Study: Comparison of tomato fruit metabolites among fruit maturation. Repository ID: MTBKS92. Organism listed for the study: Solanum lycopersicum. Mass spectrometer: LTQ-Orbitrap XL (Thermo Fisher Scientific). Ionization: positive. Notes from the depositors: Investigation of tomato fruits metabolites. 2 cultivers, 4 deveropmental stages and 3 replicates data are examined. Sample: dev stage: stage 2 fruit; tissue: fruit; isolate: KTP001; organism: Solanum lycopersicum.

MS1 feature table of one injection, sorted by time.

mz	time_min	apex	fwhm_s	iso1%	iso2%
327.127	47.10	5.5e4	17	-	-
578.295	47.10	3.4e4	23	-	-
327.114	47.13	5.4e4	28	-	-
578.477	47.16	4.0e4	21	-	-
578.551	47.19	5.1e4	11	-	-
578.570	47.19	4.1e4	11	-	-
578.582	47.19	3.4e4	17	-	-
578.609	47.29	3.4e4	15	-	-
327.121	47.32	6.3e4	30	-	-
578.384	47.32	3.7e4	28	-	-
578.308	47.32	3.3e4	26	59	-
199.323	47.41	8.0e4	26	-	-
307.991	47.41	3.2e4	21	-	-
578.275	47.44	4.7e4	13	-	-
578.229	47.44	3.2e4	11	-	-
578.182	47.51	4.3e4	13	-	-
578.269	47.54	3.8e4	28	-	-
199.317	47.60	4.6e4	24	-	-
235.176	47.66	7.4e4	54	-	-
235.186	47.69	6.9e4	19	-	-
235.174	47.69	5.8e4	11	-	-
327.139	47.72	4.6e4	13	-	-
577.869	47.72	3.3e4	7	-	-
199.320	47.75	6.0e4	37	-	-
236.092	47.79	3.4e4	32	-	-
327.132	47.85	4.8e4	25	-	-
327.125	47.85	4.0e4	15	-	-
578.146	47.85	3.3e4	28	-	-
266.123	47.88	5.5e4	19	-	-
235.188	47.88	3.2e4	30	-	-
578.323	47.91	3.9e4	9	-	-
235.176	47.94	7.4e4	49	-	-
279.232	47.94	4.1e4	17	-	-
341.316	47.97	5.7e4	15	-	-
254.102	48.04	7.4e4	1611	-	-
378.044	48.04	3.5e4	34	-	-
578.238	48.04	3.2e4	21	-	-
578.375	48.07	3.8e4	11	-	-
199.321	48.16	5.5e4	21	-	-
578.104	48.23	3.6e4	26	-	-
496.340	48.29	9.3e4	13	23	-
327.147	48.35	3.8e4	13	-	-
271.154	48.35	3.2e4	92	-	-
578.205	48.35	3.2e4	34	-	-
327.136	48.38	6.4e4	26	-	-
578.240	48.38	4.3e4	17	-	-
578.082	48.38	4.2e4	7	-	-
578.050	48.38	3.2e4	21	-	-
578.376	48.45	4.9e4	15	-	-
327.142	48.45	4.6e4	38	-	-
578.250	48.48	3.2e4	17	-	-
199.315	48.54	6.1e4	28	-	-
327.147	48.60	3.5e4	19	-	-
296.258	48.63	1.7e5	23	19	-
199.313	48.79	5.7e4	13	-	-
578.209	48.82	3.5e4	11	-	-
578.162	48.89	3.5e4	9	-	-
578.218	48.98	3.4e4	19	-	-
578.173	49.01	4.1e4	38	-	-
578.121	49.01	3.8e4	21	-	-
327.143	49.14	5.3e4	10	-	-
578.051	49.23	3.2e4	19	-	-
578.025	49.26	3.7e4	23	-	-
577.934	49.26	3.6e4	17	-	-
578.039	49.26	3.6e4	36	-	-
199.317	49.29	7.1e4	40	-	-
235.169	49.29	3.6e4	30	-	-
235.176	49.39	6.5e4	38	-	-
327.125	49.39	4.9e4	13	-	-
577.993	49.39	3.3e4	36	-	-
577.969	49.39	3.3e4	33	-	-
332.331	49.45	4.9e4	15	24	-
327.131	49.52	6.2e4	10	-	-
578.072	49.52	4.1e4	44	-	-
235.188	49.52	4.0e4	19	-	-
578.148	49.52	3.8e4	17	-	-
199.317	49.58	6.7e4	13	-	-
577.980	49.58	3.6e4	25	-	-
578.095	49.61	4.8e4	15	-	-
578.134	49.68	3.9e4	25	-	-
199.319	49.71	5.4e4	12	-	-
578.111	49.71	3.3e4	21	-	-
199.312	49.77	3.4e4	29	-	-
199.315	49.80	6.8e4	19	-	-
334.186	49.80	3.4e4	17	-	-
578.083	49.80	3.3e4	19	-	-
296.258	49.93	4.0e4	19	-	-
327.124	49.96	4.6e4	11	-	-
578.242	49.96	3.2e4	13	-	-
295.227	49.99	4.0e4	23	-	-
578.125	50.03	3.6e4	21	54	-
269.247	50.09	5.8e4	25	-	-
235.177	50.12	6.5e4	15	-	-
327.146	50.15	4.9e4	15	-	-
266.123	50.25	5.9e4	9	-	-
122.964	50.25	4.3e4	50	-	-
818.412	50.25	3.8e4	34	-	-
578.380	50.25	3.7e4	13	-	-
578.204	50.25	3.6e4	23	-	-
167.013	50.28	6.1e4	242	-	-
578.248	50.28	3.3e4	19	-	-
578.274	50.31	3.3e4	17	-	-
327.135	50.34	6.1e4	11	-	-
578.136	50.34	3.3e4	11	-	-
327.123	50.41	4.6e4	17	-	-
199.320	50.44	4.6e4	11	-	-
127.039	50.47	1.6e5	639	8	-
298.274	50.50	1.2e5	21	20	-
284.018	50.53	6.1e4	324	-	-
327.142	50.53	5.3e4	17	-	-
578.148	50.53	4.3e4	27	-	-
578.260	50.53	3.7e4	15	-	-
578.279	50.53	3.7e4	17	-	-
578.160	50.53	3.3e4	13	112	-
158.003	50.57	2.4e5	277	-	-
235.184	50.57	8.4e4	51	-	-
578.231	50.57	3.9e4	10	-	-
578.219	50.57	3.5e4	15	-	-
235.170	50.60	3.4e4	8	-	-
327.137	50.63	4.9e4	17	-	-
199.314	50.79	5.8e4	8	-	-
374.363	50.79	3.4e4	13	-	-
578.324	50.79	3.4e4	23	-	-
235.190	50.79	3.3e4	21	-	-
578.294	50.82	3.9e4	13	-	-
235.169	50.82	3.4e4	9	-	-
235.185	50.85	7.2e4	27	-	-
578.108	50.88	3.4e4	30	-	-
205.086	50.95	4.1e4	27	-	-
578.098	50.95	3.3e4	11	-	-
578.078	50.98	3.3e4	13	-	-
149.023	51.01	5.8e4	53	-	-
327.129	51.01	5.1e4	10	-	-
279.159	51.04	6.3e4	57	-	-
280.263	51.07	6.4e4	19	-	-
199.307	51.14	3.5e4	11	-	-
578.336	51.17	3.9e4	15	-	-
372.347	51.17	3.8e4	19	-	-
327.148	51.20	6.6e4	11	-	-
199.311	51.20	6.3e4	30	-	-
578.209	51.20	4.1e4	8	-	-
110.060	51.20	3.5e4	11	-	-
578.281	51.20	3.3e4	15	-	-
389.112	51.26	1.1e5	15	26	16
297.082	51.30	1.0e5	15	-	-
327.130	51.30	4.8e4	8	-	-
199.310	51.33	5.9e4	32	-	-
578.138	51.45	3.6e4	13	-	-
235.176	51.49	6.6e4	23	-	-
578.216	51.55	3.3e4	15	-	-
235.176	51.61	7.9e4	10	-	-
235.185	51.61	7.7e4	76	-	-
608.268	51.61	6.2e4	474	-	-
578.304	51.65	4.8e4	27	-	-
199.313	51.68	5.4e4	10	-	-
282.021	51.71	6.6e4	313	-	-
327.173	51.81	5.3e4	15	-	-
578.324	51.90	3.3e4	11	-	-
235.176	52.03	5.8e4	28	-	-
327.179	52.03	5.6e4	21	-	-
578.392	52.09	3.8e4	13	-	-
578.418	52.09	3.6e4	9	-	-
327.168	52.18	6.9e4	22	-	-
235.175	52.18	5.4e4	23	-	-
578.364	52.18	3.8e4	9	-	-
578.320	52.18	3.2e4	9	-	-
578.064	52.24	4.3e4	10	-	-
578.070	52.34	3.7e4	8	-	-
235.176	52.37	6.2e4	13	-	-
327.141	52.40	3.7e4	15	-	-
577.990	52.40	3.4e4	17	-	-
578.110	52.44	3.5e4	29	-	-
578.020	52.44	3.5e4	27	-	-
199.300	52.47	5.9e4	17	-	-
199.296	52.47	3.7e4	11	-	-
199.305	52.53	4.1e4	13	-	-
578.117	52.56	3.2e4	38	-	-
199.302	52.59	7.4e4	61	-	-
266.123	52.59	5.5e4	23	-	-
327.155	52.59	4.8e4	19	-	-
578.008	52.59	4.4e4	29	-	-
577.974	52.63	3.4e4	10	-	-
578.166	52.63	3.2e4	31	-	-
776.573	52.66	4.9e4	40	-	-
732.547	52.69	1.2e5	36	35	-
689.524	52.69	7.9e4	36	20	-
578.032	52.69	3.7e4	9	-	-
578.058	52.69	3.4e4	13	-	-
578.085	52.75	3.6e4	13	-	-
327.127	52.85	4.8e4	17	-	-
151.097	52.88	7.4e4	52	-	-
327.132	52.88	5.8e4	12	-	-
577.959	52.88	3.4e4	12	-	-
235.170	52.88	3.4e4	27	-	-
235.185	52.91	6.9e4	52	-	-
578.038	52.91	3.6e4	10	-	-
451.363	52.98	3.3e4	40	-	-
319.284	53.04	7.7e4	42	-	-
424.363	53.07	2.0e5	44	27	-
380.337	53.07	9.2e4	38	-	-
336.311	53.07	4.5e4	40	-	-
577.871	53.07	3.5e4	57	-	-
407.337	53.10	6.8e4	34	25	-
327.155	53.10	5.2e4	17	-	-
327.161	53.10	5.0e4	13	-	-
363.310	53.14	1.3e5	44	19	-
199.302	53.14	5.9e4	27	-	-
327.151	53.20	5.0e4	13	-	-
577.819	53.20	4.5e4	17	-	-
195.123	53.23	4.8e4	48	-	-
577.949	53.33	3.4e4	8	-	-
577.686	53.36	3.7e4	19	-	-
235.176	53.39	5.9e4	17	-	-
540.612	53.42	3.5e4	8	-	-
212.092	53.45	1.2e5	2051	-	-
195.085	53.45	4.5e4	42	-	-
577.963	53.49	3.4e4	8	-	-
577.845	53.55	3.4e4	27	-	-
235.184	53.58	7.3e4	29	-	-
199.301	53.61	6.5e4	73	-	-
327.182	53.61	3.8e4	15	-	-
577.802	53.61	3.3e4	46	-	-
327.191	53.64	4.0e4	19	-	-
577.974	53.83	3.8e4	27	-	-
235.186	53.83	3.5e4	12	-	-
229.143	53.90	3.2e4	68	-	-
577.964	53.90	3.2e4	15	-	-
327.173	53.93	3.8e4	15	-	-
578.018	53.99	3.4e4	28	-	-
110.020	54.03	3.9e4	18	-	-
125.096	54.03	3.8e4	15	-	-
577.924	54.03	3.3e4	23	-	-
327.170	54.06	5.2e4	47	-	-
121.101	54.06	3.9e4	136	-	-
327.179	54.15	5.0e4	18	-	-
237.221	54.17	6.7e4	20	-	-
235.187	54.17	4.3e4	7	-	-
199.303	54.17	3.7e4	7	-	-
111.020	54.17	3.5e4	14	-	-
513.419	54.20	6.0e4	7	-	-
219.211	54.20	4.6e4	16	-	-
578.195	54.20	3.4e4	18	-	-
104.107	54.26	3.8e4	49	-	-
578.007	54.26	3.6e4	18	-	-
327.271	54.29	3.6e4	123	-	-
469.393	54.33	3.8e4	24	-	-
319.284	54.36	1.4e5	30	21	-
424.363	54.36	1.4e5	28	22	-
407.337	54.39	8.2e4	20	17	-
235.176	54.39	6.1e4	29	-	-
380.337	54.42	1.1e5	21	18	-
275.258	54.42	5.2e4	27	-	-
363.310	54.45	1.4e5	28	30	-
336.311	54.45	7.5e4	24	-	-
578.172	54.55	3.9e4	13	-	-
578.229	54.55	3.4e4	30	-	-
578.368	54.64	3.7e4	11	-	-
578.317	54.64	3.2e4	10	-	-
235.184	54.68	8.5e4	30	-	-
235.176	54.68	6.4e4	11	-	-
327.153	54.68	5.8e4	19	-	-
242.248	54.71	6.9e4	23	-	-
578.118	54.74	3.3e4	21	-	-
158.003	54.80	1.7e5	338	-	-
113.964	54.80	6.7e4	371	-	-
327.178	54.80	4.0e4	6	-	-
578.137	54.80	3.6e4	17	-	-
578.056	54.80	3.5e4	13	-	-
327.168	54.87	4.1e4	13	-	-
578.127	54.87	3.7e4	42	-	-
235.177	54.96	5.7e4	34	-	-
578.345	54.99	3.4e4	31	-	-
339.289	55.12	3.4e4	46	-	-
235.175	55.15	5.2e4	23	-	-
254.248	55.25	1.4e5	25	15	-
199.298	55.25	6.5e4	33	-	-
327.145	55.25	6.0e4	12	-	-
578.152	55.25	4.3e4	15	-	-
577.922	55.28	3.6e4	19	-	-
578.345	55.31	3.4e4	23	-	-
199.300	55.35	6.0e4	10	-	-
327.158	55.41	4.8e4	13	-	-
578.290	55.41	3.3e4	15	-	-
235.176	55.44	5.3e4	15	-	-
235.170	55.47	3.2e4	45	-	-
791.592	55.51	5.4e4	50	-	-
327.162	55.57	4.5e4	19	-	-
199.299	55.60	6.5e4	13	-	-
487.297	55.60	5.7e4	23	30	-
578.063	55.60	3.6e4	13	-	-
578.110	55.60	3.6e4	20	-	-
504.323	55.63	5.0e4	25	34	-
235.176	55.70	4.6e4	22	-	-
578.164	55.73	3.2e4	25	-	-
327.144	55.76	6.0e4	7	-	-
578.123	55.76	3.3e4	20	-	-
578.236	55.76	3.2e4	18	-	-
578.281	55.79	4.6e4	17	-	-
235.184	55.82	8.4e4	20	-	-
327.131	55.82	6.1e4	7	-	-
578.208	55.82	6.0e4	11	-	-
242.248	55.82	4.5e4	16	-	-
578.183	55.82	3.8e4	9	-	-
199.294	55.85	7.2e4	12	-	-
110.020	55.85	3.6e4	38	-	-
199.292	55.88	6.5e4	5	-	-
578.364	55.88	4.3e4	11	-	-
578.422	55.88	4.3e4	7	-	-
578.326	55.88	4.1e4	10	-	-
327.166	55.88	3.7e4	10	-	-
578.337	55.91	3.3e4	18	-	-
790.589	55.94	1.3e5	46	-	-
336.326	55.94	9.1e4	28	26	-
578.400	55.97	3.6e4	23	-	-
123.080	56.02	1.3e5	158	-	-
235.176	56.02	5.2e4	16	-	-
368.316	56.02	4.5e4	26	25	-
199.298	56.05	6.1e4	10	-	-
578.415	56.05	4.0e4	11	-	-
578.463	56.05	3.3e4	12	-	-
660.516	56.08	6.6e4	44	-	-
685.510	56.08	4.0e4	41	41	-
578.297	56.11	4.3e4	7	-	-
641.483	56.20	5.9e4	41	39	-
199.292	56.20	3.4e4	21	-	-
403.233	56.23	9.0e4	19	20	-
540.947	56.23	4.4e4	14	-	-
199.294	56.26	6.0e4	15	-	-
327.143	56.26	5.1e4	12	-	-
329.160	56.26	4.0e4	17	-	-
597.457	56.28	6.8e4	42	-	-
578.458	56.31	3.8e4	10	-	-
578.212	56.37	3.5e4	14	-	-
578.250	56.37	3.5e4	12	-	-
235.185	56.40	8.7e4	30	-	-
327.151	56.40	5.9e4	9	-	-
371.227	56.40	3.3e4	47	-	-
553.431	56.43	7.0e4	46	31	-
283.175	56.43	6.4e4	50	-	-
199.296	56.43	3.4e4	31	-	-
509.405	56.49	7.0e4	48	-	-
199.298	56.49	6.9e4	24	-	-
235.175	56.49	5.1e4	31	-	-
327.201	56.49	4.7e4	48	-	-
465.379	56.58	1.3e5	43	28	-
327.179	56.58	5.9e4	16	-	-
422.356	56.58	5.4e4	49	-	-
370.332	56.58	5.4e4	22	-	-
263.237	56.61	9.5e4	19	-	-
239.149	56.61	8.9e4	58	-	-
578.337	56.64	3.9e4	9	-	-
421.352	56.67	2.3e5	47	-	-
466.410	56.67	3.5e4	49	-	-
151.097	56.70	1.9e5	54	8	-
395.356	56.70	8.0e4	50	-	-
245.226	56.70	6.1e4	17	-	-
422.384	56.70	4.9e4	27	-	-
327.152	56.73	4.5e4	10	-	-
578.101	56.73	3.2e4	27	-	-
199.301	56.77	4.9e4	10	-	-
195.123	56.80	1.2e5	55	-	-
333.300	56.83	2.0e5	51	-	-
327.153	56.86	6.1e4	29	-	-
578.166	56.86	3.5e4	23	-	-
350.326	56.90	1.6e5	47	23	-
199.299	56.90	6.4e4	29	-	-
378.358	56.90	5.4e4	47	-	-
334.303	56.93	4.5e4	44	-	-
235.187	56.99	4.2e4	16	-	-
107.070	57.02	6.9e4	48	-	-
327.139	57.12	5.1e4	15	-	-
235.170	57.12	4.4e4	64	-	-
289.274	57.12	4.0e4	44	-	-
578.111	57.15	3.3e4	25	-	-
540.947	57.22	4.1e4	25	-	-
336.326	57.28	2.2e5	23	24	-
237.087	57.28	9.6e4	2007	-	-
578.019	57.28	3.5e4	23	73	-
625.276	57.31	7.5e4	1603	-	-
578.300	57.31	3.3e4	31	-	-
235.184	57.35	7.4e4	83	-	-
257.138	57.35	3.2e4	92	-	-
578.175	57.38	3.3e4	21	-	-
235.190	57.47	3.2e4	54	-	-
235.175	57.63	6.2e4	48	-	-
378.044	57.63	3.3e4	92	-	-
578.083	57.66	3.8e4	10	-	-
268.263	57.70	1.2e5	23	20	-
280.263	57.70	7.1e4	38	17	-
199.298	57.70	6.6e4	17	-	-
578.139	57.76	3.4e4	13	-	-
235.177	57.89	7.7e4	19	-	-
327.149	57.89	3.2e4	17	-	-
327.144	57.92	5.6e4	12	-	-
578.357	57.92	3.7e4	19	-	-
578.217	57.92	3.6e4	21	-	-
578.371	57.92	3.3e4	8	-	-
327.156	57.95	5.3e4	46	-	-
130.526	58.05	3.7e4	10	-	-
235.177	58.08	8.0e4	10	-	-
